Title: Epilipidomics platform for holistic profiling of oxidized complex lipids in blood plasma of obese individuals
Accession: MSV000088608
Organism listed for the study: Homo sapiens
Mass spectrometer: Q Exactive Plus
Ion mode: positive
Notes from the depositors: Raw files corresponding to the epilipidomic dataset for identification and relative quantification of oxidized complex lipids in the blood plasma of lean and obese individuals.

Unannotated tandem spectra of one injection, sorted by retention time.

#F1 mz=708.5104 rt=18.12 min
m/z 55.030 | 2; 57.071 | 30; 58.074 | 3; 91.055 | 1; 147.117 | 2; 251.046 | 5; 252.050 | 2; 307.109 | 2; 327.078 | 40; 328.081 | 28; 383.140 | 39; 384.143 | 38; 439.203 | 40; 440.206 | 57; 495.265 | 49; 496.269 | 100; 551.328 | 12; 552.331 | 34; 607.390 | 1; 608.395 | 8

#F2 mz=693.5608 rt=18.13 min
m/z 59.050 | 2; 60.082 | 4; 70.935 | 2; 73.029 | 4; 81.070 | 4; 86.097 | 23; 87.100 | 4; 90.977 | 4; 104.107 | 2; 107.087 | 2; 125.000 | 15; 150.112 | 2; 184.073 | 100; 185.077 | 17; 362.165 | 2; 383.333 | 12

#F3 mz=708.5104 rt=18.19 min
m/z 55.030 | 2; 57.071 | 29; 58.074 | 3; 147.116 | 3; 251.046 | 4; 252.051 | 1; 307.109 | 2; 327.078 | 37; 328.081 | 25; 383.140 | 36; 384.144 | 36; 439.203 | 40; 440.206 | 54; 495.266 | 49; 496.269 | 100; 551.329 | 10; 552.332 | 39; 607.387 | 1; 608.394 | 8

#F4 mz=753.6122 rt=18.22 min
m/z 60.082 | 7; 71.074 | 3; 86.097 | 32; 87.100 | 7; 98.985 | 2; 104.107 | 3; 125.000 | 17; 126.004 | 2; 127.004 | 1; 146.982 | 3; 184.073 | 100; 185.077 | 25; 186.078 | 12; 572.528 | 3

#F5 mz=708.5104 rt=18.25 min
m/z 55.030 | 2; 57.071 | 33; 58.074 | 3; 91.055 | 1; 147.117 | 3; 251.047 | 5; 252.050 | 2; 307.109 | 2; 327.078 | 48; 328.081 | 29; 383.140 | 42; 384.143 | 38; 439.203 | 40; 439.264 | 1; 440.143 | 1; 440.206 | 54; 440.269 | 1; 495.189 | 1; 495.265 | 45; 496.269 | 100; 551.329 | 13; 552.332 | 39; 607.395 | 1; 608.394 | 9

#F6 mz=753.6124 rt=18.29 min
m/z 60.082 | 7; 71.074 | 3; 86.097 | 31; 87.100 | 7; 98.985 | 1; 104.107 | 3; 125.000 | 17; 126.003 | 2; 127.004 | 1; 146.982 | 2; 184.073 | 100; 185.077 | 25; 186.078 | 12; 572.528 | 2

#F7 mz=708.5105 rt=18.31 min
m/z 55.027 | 1; 55.030 | 2; 57.071 | 29; 58.074 | 3; 147.117 | 2; 251.046 | 4; 252.050 | 1; 307.109 | 2; 327.078 | 37; 328.081 | 27; 383.140 | 39; 384.144 | 39; 439.203 | 38; 440.206 | 59; 495.191 | 1; 495.265 | 49; 495.341 | 1; 496.269 | 100; 551.328 | 12; 552.331 | 38; 552.419 | 1; 608.395 | 10

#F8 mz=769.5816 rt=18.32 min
m/z 57.071 | 2; 60.082 | 8; 67.055 | 2; 69.071 | 2; 71.074 | 4; 81.070 | 2; 83.086 | 1; 86.097 | 41; 87.100 | 7; 90.977 | 1; 93.070 | 2; 95.086 | 3; 98.985 | 1; 104.107 | 4; 109.101 | 2; 125.000 | 21; 126.003 | 1; 127.004 | 1; 146.982 | 4; 147.117 | 2; 162.955 | 3; 184.073 | 100; 185.077 | 23; 186.078 | 14; 187.080 | 2; 468.126 | 1; 712.346 | 3; 728.374 | 7

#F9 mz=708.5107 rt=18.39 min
m/z 55.027 | 1; 55.030 | 2; 57.071 | 29; 58.074 | 4; 91.054 | 1; 147.117 | 2; 251.046 | 3; 252.050 | 2; 307.110 | 2; 327.078 | 37; 328.041 | 1; 328.081 | 28; 383.140 | 38; 384.144 | 38; 439.203 | 41; 439.265 | 1; 440.206 | 55; 495.190 | 1; 495.266 | 53; 495.341 | 2; 496.269 | 100; 551.328 | 12; 552.332 | 40; 607.389 | 2; 608.394 | 9; 664.461 | 1

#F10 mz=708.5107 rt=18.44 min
m/z 55.030 | 2; 57.071 | 27; 58.074 | 3; 147.117 | 2; 251.047 | 3; 252.050 | 1; 327.078 | 40; 328.081 | 26; 383.091 | 2; 383.141 | 37; 384.144 | 39; 439.203 | 39; 439.265 | 1; 440.144 | 1; 440.206 | 55; 495.158 | 1; 495.266 | 51; 496.269 | 100; 551.328 | 12; 552.331 | 40; 552.419 | 1; 607.388 | 1; 608.393 | 8

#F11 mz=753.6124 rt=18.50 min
m/z 60.082 | 7; 71.074 | 2; 81.071 | 2; 83.086 | 1; 86.097 | 31; 87.100 | 7; 95.086 | 3; 98.985 | 2; 104.107 | 3; 109.101 | 2; 125.000 | 16; 127.004 | 1; 146.982 | 4; 147.117 | 2; 161.132 | 1; 184.073 | 100; 185.077 | 25; 186.078 | 12; 387.178 | 1; 572.525 | 2

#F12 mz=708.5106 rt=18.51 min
m/z 55.027 | 1; 55.030 | 2; 57.071 | 29; 58.074 | 3; 71.086 | 1; 73.029 | 1; 81.070 | 2; 91.055 | 1; 109.101 | 1; 147.117 | 3; 251.047 | 4; 307.108 | 1; 327.078 | 40; 328.041 | 1; 328.081 | 26; 383.140 | 38; 384.144 | 36; 439.203 | 41; 440.144 | 2; 440.206 | 54; 495.265 | 46; 495.339 | 1; 496.269 | 100; 551.328 | 11; 552.331 | 38; 552.417 | 2; 607.389 | 1; 608.393 | 10

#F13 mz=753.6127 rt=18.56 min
m/z 57.071 | 1; 60.082 | 6; 67.055 | 2; 69.071 | 1; 71.074 | 3; 71.086 | 1; 81.071 | 3; 86.097 | 30; 87.100 | 6; 93.070 | 1; 95.086 | 2; 98.985 | 1; 104.107 | 3; 107.086 | 1; 109.101 | 2; 121.101 | 1; 125.000 | 17; 126.004 | 1; 127.004 | 2; 135.117 | 1; 146.982 | 5; 147.116 | 2; 161.132 | 1; 184.073 | 100; 185.077 | 22; 186.078 | 11; 387.179 | 2; 572.536 | 3

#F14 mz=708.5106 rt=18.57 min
m/z 55.027 | 2; 55.030 | 2; 57.071 | 25; 58.074 | 3; 73.029 | 2; 81.070 | 3; 95.086 | 4; 109.102 | 2; 147.117 | 5; 161.132 | 2; 251.046 | 3; 307.107 | 2; 327.078 | 35; 328.081 | 27; 383.140 | 34; 383.188 | 3; 384.143 | 38; 384.192 | 3; 439.203 | 34; 440.206 | 45; 495.190 | 2; 495.265 | 48; 496.194 | 2; 496.269 | 100; 496.347 | 2; 551.328 | 12; 552.331 | 35; 608.392 | 8

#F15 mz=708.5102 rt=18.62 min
m/z 57.071 | 27; 58.074 | 2; 73.029 | 3; 81.070 | 5; 91.055 | 3; 95.086 | 5; 97.102 | 2; 105.070 | 3; 109.102 | 2; 119.085 | 2; 121.101 | 2; 127.053 | 2; 147.116 | 3; 184.074 | 2; 251.046 | 3; 307.110 | 3; 327.078 | 42; 328.081 | 28; 383.140 | 37; 384.144 | 35; 439.203 | 40; 440.144 | 3; 440.206 | 50; 495.266 | 53; 496.269 | 100; 551.326 | 15; 552.332 | 41; 608.394 | 12

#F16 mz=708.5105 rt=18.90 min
m/z 57.071 | 35; 73.029 | 6; 81.071 | 4; 90.977 | 3; 95.086 | 4; 147.117 | 4; 156.089 | 3; 172.977 | 3; 184.074 | 4; 185.076 | 3; 219.927 | 3; 252.048 | 4; 276.182 | 3; 308.176 | 3; 327.044 | 4; 327.078 | 41; 328.081 | 32; 383.141 | 44; 384.144 | 41; 439.203 | 43; 440.206 | 54; 495.265 | 54; 496.269 | 100; 496.327 | 2; 551.328 | 18; 552.333 | 45; 608.394 | 12

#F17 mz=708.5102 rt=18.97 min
m/z 57.071 | 25; 69.071 | 3; 73.029 | 5; 81.071 | 3; 93.039 | 3; 95.086 | 4; 119.086 | 3; 119.960 | 3; 147.116 | 6; 149.969 | 3; 184.074 | 4; 203.787 | 3; 251.047 | 4; 327.078 | 32; 328.082 | 19; 383.141 | 32; 384.144 | 32; 439.203 | 31; 440.206 | 51; 495.267 | 38; 496.269 | 100; 551.330 | 11; 552.331 | 44; 608.393 | 9

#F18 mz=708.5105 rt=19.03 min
m/z 55.030 | 4; 57.071 | 30; 73.029 | 8; 81.071 | 5; 86.097 | 4; 147.116 | 5; 184.072 | 4; 251.048 | 5; 326.810 | 5; 327.078 | 41; 328.082 | 27; 383.141 | 41; 384.143 | 39; 439.203 | 44; 440.207 | 62; 495.265 | 51; 496.269 | 100; 551.331 | 11; 552.332 | 43; 608.393 | 9

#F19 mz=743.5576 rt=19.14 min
m/z 60.082 | 6; 67.055 | 2; 71.074 | 1; 81.071 | 3; 83.086 | 1; 86.097 | 23; 87.100 | 3; 91.058 | 3; 93.070 | 2; 95.086 | 3; 98.985 | 2; 104.107 | 2; 109.101 | 3; 121.101 | 2; 125.000 | 12; 133.101 | 1; 135.117 | 2; 147.117 | 1; 161.133 | 1; 167.056 | 2; 184.073 | 100; 185.077 | 14; 225.043 | 1; 299.062 | 1; 339.193 | 4; 357.204 | 16; 375.214 | 9; 743.561 | 5

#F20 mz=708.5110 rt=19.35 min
m/z 57.071 | 32; 73.029 | 7; 90.977 | 7; 95.086 | 6; 147.116 | 7; 204.141 | 3; 251.047 | 7; 268.921 | 4; 327.077 | 33; 328.081 | 24; 383.140 | 43; 384.143 | 31; 439.204 | 37; 440.207 | 52; 495.266 | 48; 496.269 | 100; 551.330 | 8; 552.331 | 39; 608.388 | 9; 637.312 | 4

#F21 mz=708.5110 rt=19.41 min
m/z 57.071 | 30; 73.029 | 5; 81.070 | 5; 83.086 | 4; 90.977 | 6; 98.134 | 4; 161.132 | 5; 196.192 | 4; 227.107 | 6; 228.269 | 4; 251.044 | 4; 254.761 | 4; 327.079 | 46; 328.082 | 25; 383.141 | 44; 384.144 | 46; 439.202 | 47; 440.207 | 68; 495.267 | 52; 496.269 | 100; 551.329 | 12; 552.333 | 39; 571.520 | 4; 608.394 | 10; 625.611 | 4; 683.864 | 6

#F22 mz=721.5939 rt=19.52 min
m/z 60.056 | 2; 60.082 | 7; 62.080 | 1; 67.055 | 2; 69.071 | 2; 81.071 | 2; 86.097 | 26; 87.100 | 7; 90.977 | 4; 95.086 | 2; 104.107 | 2; 109.101 | 2; 125.000 | 16; 141.057 | 1; 147.117 | 2; 184.073 | 100; 184.794 | 1; 185.077 | 19; 186.078 | 6; 187.080 | 1; 192.915 | 2; 225.826 | 1

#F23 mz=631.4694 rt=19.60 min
m/z 73.029 | 33; 81.071 | 45; 87.045 | 46; 89.061 | 42; 90.977 | 100; 91.129 | 37; 95.086 | 46; 179.802 | 41; 227.200 | 84; 273.007 | 40; 292.074 | 48; 443.766 | 46; 523.713 | 39; 623.903 | 38

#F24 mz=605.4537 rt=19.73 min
m/z 55.027 | 2; 55.030 | 2; 57.071 | 42; 90.977 | 3; 91.055 | 2; 147.117 | 4; 233.036 | 1; 251.046 | 8; 327.078 | 100; 383.140 | 64; 439.203 | 71; 487.279 | 1; 495.266 | 54; 551.331 | 2

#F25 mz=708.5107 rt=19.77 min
m/z 57.071 | 22; 58.074 | 4; 69.071 | 8; 71.050 | 3; 73.029 | 4; 81.071 | 4; 83.086 | 5; 89.060 | 6; 90.977 | 8; 147.117 | 4; 227.285 | 5; 236.149 | 3; 251.046 | 3; 290.178 | 3; 327.078 | 31; 328.081 | 19; 368.287 | 3; 383.141 | 28; 384.144 | 24; 439.203 | 36; 440.206 | 46; 495.266 | 39; 496.269 | 100; 551.329 | 7; 552.334 | 32; 608.395 | 7; 624.338 | 3

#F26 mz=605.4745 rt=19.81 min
m/z 57.071 | 38; 73.029 | 6; 83.086 | 5; 89.060 | 10; 90.977 | 17; 116.879 | 4; 185.793 | 5; 221.115 | 7; 252.903 | 6; 327.078 | 100; 383.140 | 64; 439.203 | 72; 495.265 | 62

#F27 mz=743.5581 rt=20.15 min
m/z 60.082 | 6; 69.071 | 1; 71.074 | 2; 86.097 | 28; 87.100 | 3; 90.977 | 2; 95.086 | 1; 98.985 | 2; 104.107 | 2; 109.101 | 1; 125.000 | 16; 184.073 | 100; 185.077 | 12; 359.217 | 2; 375.214 | 4; 376.217 | 6; 377.227 | 7

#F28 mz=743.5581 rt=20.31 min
m/z 57.071 | 1; 60.082 | 6; 67.055 | 2; 71.074 | 2; 73.029 | 1; 81.071 | 1; 83.086 | 2; 86.097 | 25; 87.100 | 3; 89.060 | 1; 90.977 | 2; 95.086 | 3; 98.985 | 2; 104.107 | 1; 107.086 | 1; 109.101 | 3; 123.117 | 1; 125.000 | 17; 126.004 | 1; 147.117 | 2; 161.132 | 1; 184.073 | 100; 185.077 | 13; 358.207 | 1; 359.218 | 4; 375.214 | 5; 376.217 | 8; 377.228 | 24

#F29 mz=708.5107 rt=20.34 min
m/z 57.071 | 37; 73.029 | 11; 80.948 | 7; 90.977 | 17; 95.086 | 8; 109.101 | 7; 118.120 | 5; 138.988 | 5; 327.077 | 42; 328.081 | 23; 383.139 | 32; 384.143 | 35; 439.203 | 39; 440.207 | 60; 495.264 | 46; 496.269 | 100; 551.329 | 15; 552.331 | 25; 608.392 | 10

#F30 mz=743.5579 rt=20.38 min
m/z 55.055 | 1; 57.071 | 2; 60.082 | 7; 73.029 | 2; 81.070 | 4; 86.097 | 27; 87.100 | 3; 90.977 | 3; 95.086 | 3; 104.108 | 3; 105.070 | 1; 107.086 | 1; 109.102 | 2; 119.086 | 1; 125.000 | 15; 135.117 | 2; 147.117 | 2; 161.132 | 1; 184.073 | 100; 185.077 | 12; 358.207 | 2; 359.217 | 5; 360.222 | 1; 375.213 | 4; 376.217 | 8; 377.229 | 28; 429.255 | 1; 735.531 | 1

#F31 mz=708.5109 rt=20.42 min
m/z 57.071 | 27; 73.029 | 9; 89.060 | 6; 90.977 | 16; 95.086 | 4; 147.116 | 5; 178.230 | 4; 220.932 | 4; 251.046 | 8; 327.079 | 36; 328.082 | 24; 341.210 | 6; 383.140 | 35; 384.143 | 38; 439.203 | 30; 440.206 | 44; 495.266 | 41; 496.269 | 100; 523.870 | 5; 551.330 | 8; 552.331 | 27; 587.048 | 5; 608.390 | 7; 692.173 | 5

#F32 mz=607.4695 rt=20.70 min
m/z 55.030 | 3; 57.071 | 45; 90.977 | 4; 91.055 | 2; 147.117 | 5; 220.936 | 2; 233.035 | 1; 251.047 | 8; 307.108 | 1; 327.078 | 100; 332.165 | 1; 334.024 | 1; 383.140 | 63; 439.140 | 1; 439.203 | 70; 439.265 | 3; 448.949 | 1; 495.266 | 59; 495.339 | 3; 551.330 | 2

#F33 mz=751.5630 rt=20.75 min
m/z 55.055 | 2; 57.071 | 3; 60.057 | 2; 60.081 | 3; 67.055 | 3; 69.071 | 2; 71.074 | 2; 73.029 | 2; 79.055 | 3; 81.070 | 3; 86.097 | 29; 90.977 | 6; 95.086 | 4; 98.985 | 2; 104.107 | 2; 109.101 | 3; 121.101 | 2; 125.000 | 12; 135.117 | 2; 146.981 | 2; 147.117 | 3; 148.120 | 2; 161.132 | 2; 184.073 | 100; 226.952 | 3; 325.988 | 1; 365.209 | 2; 366.210 | 3

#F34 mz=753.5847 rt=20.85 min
m/z 57.071 | 2; 60.056 | 3; 60.082 | 5; 67.055 | 3; 69.071 | 2; 71.074 | 2; 73.029 | 3; 81.070 | 4; 83.086 | 2; 86.097 | 25; 90.977 | 10; 93.071 | 2; 95.086 | 5; 109.101 | 3; 116.920 | 2; 121.101 | 2; 125.000 | 16; 125.028 | 2; 146.981 | 2; 147.117 | 4; 148.119 | 2; 184.073 | 100; 365.207 | 2; 366.211 | 2; 370.353 | 2; 384.224 | 3; 441.920 | 2; 617.515 | 3

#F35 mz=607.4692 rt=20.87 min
m/z 55.027 | 2; 55.030 | 3; 57.071 | 44; 67.055 | 1; 89.061 | 1; 90.977 | 6; 91.055 | 2; 147.117 | 3; 220.935 | 2; 251.046 | 6; 327.078 | 100; 327.179 | 1; 383.140 | 70; 439.203 | 72; 468.297 | 1; 495.191 | 1; 495.265 | 61; 495.341 | 2; 551.327 | 2; 561.780 | 1; 566.694 | 1

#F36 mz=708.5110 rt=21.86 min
m/z 57.071 | 40; 73.029 | 14; 80.948 | 12; 81.071 | 6; 90.977 | 24; 107.967 | 8; 158.964 | 9; 164.920 | 9; 184.075 | 7; 196.085 | 6; 227.032 | 7; 327.077 | 34; 328.080 | 19; 341.153 | 15; 341.331 | 8; 374.766 | 7; 383.141 | 33; 384.143 | 26; 439.201 | 32; 440.207 | 48; 495.268 | 29; 496.268 | 100; 551.331 | 9; 552.336 | 34; 552.410 | 6; 617.234 | 6; 704.196 | 6

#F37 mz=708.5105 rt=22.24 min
m/z 57.071 | 44; 90.977 | 19; 147.117 | 26; 219.093 | 21; 269.095 | 13; 271.076 | 18; 299.026 | 16; 315.057 | 10; 317.036 | 15; 327.077 | 17; 328.081 | 17; 331.146 | 40; 333.066 | 28; 383.139 | 17; 384.144 | 16; 387.208 | 11; 409.228 | 10; 431.119 | 10; 439.200 | 22; 440.206 | 31; 471.150 | 49; 487.182 | 32; 495.264 | 31; 496.270 | 56; 505.194 | 11; 552.333 | 18; 653.320 | 15; 693.348 | 100

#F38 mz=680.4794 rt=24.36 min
m/z 57.071 | 10; 64.088 | 3; 68.997 | 3; 71.087 | 4; 80.948 | 5; 90.977 | 100; 95.086 | 4; 104.031 | 3; 109.101 | 5; 135.002 | 4; 158.964 | 28; 164.921 | 6; 204.957 | 10; 226.950 | 21; 272.943 | 13; 327.077 | 6; 328.080 | 9; 384.143 | 7; 439.203 | 4; 440.208 | 7; 496.269 | 17; 548.611 | 4; 552.327 | 4

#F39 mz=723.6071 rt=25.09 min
m/z 52.051 | 2; 60.056 | 100; 84.883 | 3; 90.977 | 23; 100.128 | 3; 107.116 | 3; 115.037 | 8; 130.919 | 3; 158.964 | 8; 226.951 | 4; 606.504 | 3; 705.915 | 3

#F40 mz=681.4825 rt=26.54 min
m/z 57.071 | 10; 62.973 | 4; 80.948 | 5; 90.977 | 100; 95.086 | 5; 158.964 | 33; 195.776 | 4; 204.957 | 9; 220.934 | 5; 226.951 | 17; 227.746 | 5; 232.910 | 5; 272.944 | 8; 273.944 | 4; 327.078 | 5; 383.138 | 7; 384.144 | 5; 436.823 | 4; 439.203 | 5; 440.205 | 5; 462.105 | 4; 474.011 | 4; 495.264 | 8; 496.269 | 19; 552.331 | 5
